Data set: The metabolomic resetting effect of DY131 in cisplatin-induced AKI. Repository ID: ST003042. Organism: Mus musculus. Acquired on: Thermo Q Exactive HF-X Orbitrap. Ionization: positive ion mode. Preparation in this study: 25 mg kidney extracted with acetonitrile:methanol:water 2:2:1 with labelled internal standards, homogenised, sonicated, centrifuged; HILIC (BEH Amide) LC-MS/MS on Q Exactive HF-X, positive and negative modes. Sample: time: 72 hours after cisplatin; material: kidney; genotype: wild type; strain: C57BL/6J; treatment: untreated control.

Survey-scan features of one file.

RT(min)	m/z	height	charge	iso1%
8.29	392.1	4.2e4	-	-
8.29	158.1	3.5e4	-	-
8.32	304.1	2.8e5	-	-
8.32	99.0	2.1e5	-	-
8.32	263.1	1.3e5	-	-
8.32	340.0	1.1e5	-	-
8.32	342.0	9.4e4	-	-
8.32	441.0	9.0e4	-	-
8.32	366.1	4.9e4	-	-
8.34	211.0	1.1e5	-	-
8.34	261.0	1.1e5	-	-
8.34	149.1	4.8e4	-	-
8.34	324.2	4.2e4	-	-
8.35	405.0	2.9e5	-	-
8.35	141.1	1.6e5	-	-
8.35	238.1	1.1e5	-	-
8.35	74.1	5.3e4	-	-
8.35	364.1	4.2e4	-	-
8.37	165.0	1.6e5	-	-
8.37	312.0	1.1e5	-	-
8.39	144.1	7.4e4	-	-
8.39	289.2	5.0e4	-	-
8.40	208.2	3.1e5	1	17
8.40	274.2	1.7e5	-	-
8.40	292.1	8.2e4	-	-
8.40	272.1	6.7e4	-	-
8.40	318.2	4.4e4	-	-
8.40	187.1	4.0e4	-	-
8.40	411.1	3.9e4	-	-
8.40	315.1	3.2e4	-	-
8.40	273.1	3.0e4	-	-
8.42	323.2	5.2e4	-	-
8.42	281.1	2.7e4	-	-
8.43	150.1	2.7e4	-	-
8.45	256.1	1.8e5	-	-
8.45	508.0	1.7e5	-	-
8.45	288.3	1.7e5	-	-
8.45	182.1	4.8e4	-	-
8.45	460.0	3.5e4	-	-
8.45	298.2	3.4e4	-	-
8.45	227.1	2.5e4	-	-
8.46	550.0	3.0e5	-	-
8.46	324.2	2.4e4	-	-
8.48	254.0	1.5e5	-	-
8.48	159.1	3.8e4	-	-
8.48	414.2	2.8e4	-	-
8.48	181.2	2.7e4	-	-
8.48	457.0	2.2e4	-	-
8.49	350.1	8.8e4	-	-
8.49	332.1	7.9e4	-	-
8.49	301.1	2.9e4	-	-
8.49	193.0	2.7e4	-	-
8.49	85.1	2.5e4	-	-
8.51	425.0	1.9e5	-	-
8.51	276.1	8.9e4	-	-
8.51	316.2	5.3e4	-	-
8.51	270.2	3.6e4	-	-
8.51	164.1	3.1e4	-	-
8.51	210.2	2.0e4	-	-
8.51	177.1	2.0e4	-	-
8.53	265.1	2.2e5	-	-
8.53	379.0	1.2e5	-	-
8.53	744.1	9.8e4	-	-
8.53	485.1	7.2e4	-	-
8.53	355.0	4.3e4	-	-
8.53	368.1	3.1e4	-	-
8.53	306.1	2.7e4	-	-
8.53	423.1	2.5e4	-	-
8.53	321.0	1.6e4	-	-
8.54	287.0	1.9e4	-	-
8.54	295.2	1.7e4	-	-
8.54	75.6	8.2e3	-	-
8.56	464.1	1.9e5	-	-
8.56	209.1	3.6e4	-	-
8.56	294.2	1.8e4	-	-
8.57	161.1	1.3e4	-	-
8.59	458.0	8.1e4	-	-
8.59	391.1	5.5e4	-	-
8.59	412.1	3.1e4	-	-
8.61	394.1	2.3e5	1	10
8.61	566.0	1.5e5	-	-
8.61	955.5	4.6e4	-	-
8.61	74.1	4.2e4	-	-
8.61	119.1	2.7e4	-	-
8.61	505.0	2.5e4	-	-
8.61	271.1	2.3e4	-	-
8.61	416.1	1.7e4	-	-
8.61	246.1	1.4e4	-	-
8.62	461.1	5.1e4	-	-
8.62	479.1	2.7e4	-	-
8.62	322.2	1.9e4	-	-
8.62	179.0	1.7e4	-	-
8.62	135.1	1.6e4	-	-
8.62	521.0	1.5e4	-	-
8.62	318.0	1.3e4	-	-
8.64	363.1	1.8e5	-	-
8.64	277.1	3.5e4	-	-
8.65	259.2	6.9e4	-	-
8.67	153.1	1.0e5	-	-
8.67	80.0	4.4e4	-	-
8.67	774.1	3.4e4	-	-
8.68	159.1	2.8e4	-	-
8.68	279.0	1.1e4	-	-
8.70	285.1	1.1e5	-	-
8.70	375.2	1.0e5	-	-
8.70	205.2	6.1e4	-	-
8.70	133.1	6.1e4	-	-
8.70	1036.8	3.6e4	-	-
8.72	948.2	1.2e5	-	-
8.72	948.7	1.1e5	-	-
8.72	183.1	1.7e4	-	-
8.72	220.0	9.2e3	-	-
8.73	948.5	1.5e5	-	-
8.73	948.0	4.8e4	-	-
8.73	201.0	1.8e4	-	-
8.73	333.9	1.8e4	-	-
8.75	391.1	3.6e4	-	-
8.75	279.2	1.1e4	-	-
8.76	484.3	2.4e5	1	24
8.76	389.1	2.4e4	-	-
8.76	215.1	1.7e4	-	-
8.78	664.8	6.9e4	-	-
8.78	665.3	6.1e4	-	-
8.78	200.1	5.6e4	-	-
8.78	325.2	2.7e4	-	-
8.78	177.1	2.0e4	-	-
8.78	117.1	2.0e4	-	-
8.78	179.1	1.3e4	-	-
8.78	538.0	9.5e3	-	-
8.80	165.0	1.7e5	-	-
8.80	281.2	1.4e4	-	-
8.81	163.1	9.0e4	-	-
8.81	197.1	3.6e4	-	-
8.81	221.1	1.4e4	-	-
8.83	116.1	2.0e5	-	-
8.83	209.2	5.4e4	-	-
8.83	279.7	3.7e4	-	-
8.83	336.1	1.5e4	-	-
8.83	298.1	9.8e3	-	-
8.83	303.0	9.5e3	-	-
8.84	328.7	8.1e4	-	-
8.84	158.1	6.3e4	-	-
8.84	196.1	1.3e4	-	-
8.86	288.3	2.1e5	-	-
8.86	329.2	1.7e4	-	-
8.86	373.9	1.5e4	-	-
8.88	236.1	6.0e4	-	-
8.88	209.2	5.5e4	-	-
8.88	202.1	3.4e4	-	-
8.88	192.1	1.3e4	-	-
8.89	260.2	6.4e4	-	-
8.89	74.1	4.9e4	-	-
8.89	191.1	4.6e4	-	-
8.91	301.2	6.3e4	-	-
8.91	91.1	2.6e4	-	-
8.91	177.1	2.4e4	-	-
8.91	105.1	1.8e4	-	-
8.91	351.2	1.3e4	-	-
8.91	307.2	9.3e3	-	-
8.92	225.2	8.7e4	-	-
8.92	289.2	3.4e4	-	-
8.92	297.1	1.5e4	-	-
8.92	299.2	1.2e4	-	-
8.92	251.2	1.2e4	-	-
8.94	210.2	1.9e4	-	-
8.94	254.1	1.5e4	-	-
8.96	976.1	4.7e4	-	-
8.96	203.1	3.4e4	-	-
8.96	320.2	2.7e4	-	-
8.96	798.7	2.3e4	-	-
8.96	984.7	2.1e4	-	-
8.96	279.0	1.4e4	-	-
8.96	81.0	1.0e4	-	-
8.96	386.1	9.8e3	-	-
8.97	84.1	3.4e5	-	-
8.97	165.0	1.8e5	-	-
8.97	878.7	4.5e4	-	-
8.97	802.4	1.3e4	-	-
8.99	240.1	7.0e4	-	-
8.99	976.2	5.9e4	-	-
8.99	891.5	2.7e4	-	-
8.99	810.4	2.5e4	-	-
9.00	218.1	6.6e4	-	-
9.00	323.2	2.5e4	-	-
9.00	254.1	1.6e4	-	-
9.02	203.1	2.0e4	-	-
9.03	234.1	5.7e4	-	-
9.03	260.2	5.4e4	-	-
9.05	434.7	9.9e4	-	-
9.05	225.2	8.7e4	-	-
9.05	212.2	5.2e4	-	-
9.05	435.2	3.7e4	-	-
9.05	242.2	2.3e4	-	-
9.05	179.1	1.9e4	-	-
9.07	263.0	9.3e3	-	-
9.08	213.2	2.2e4	-	-
9.08	329.2	1.3e4	-	-
9.10	258.1	2.1e5	-	-
9.10	491.8	1.5e5	-	-
9.10	492.3	6.9e4	-	-
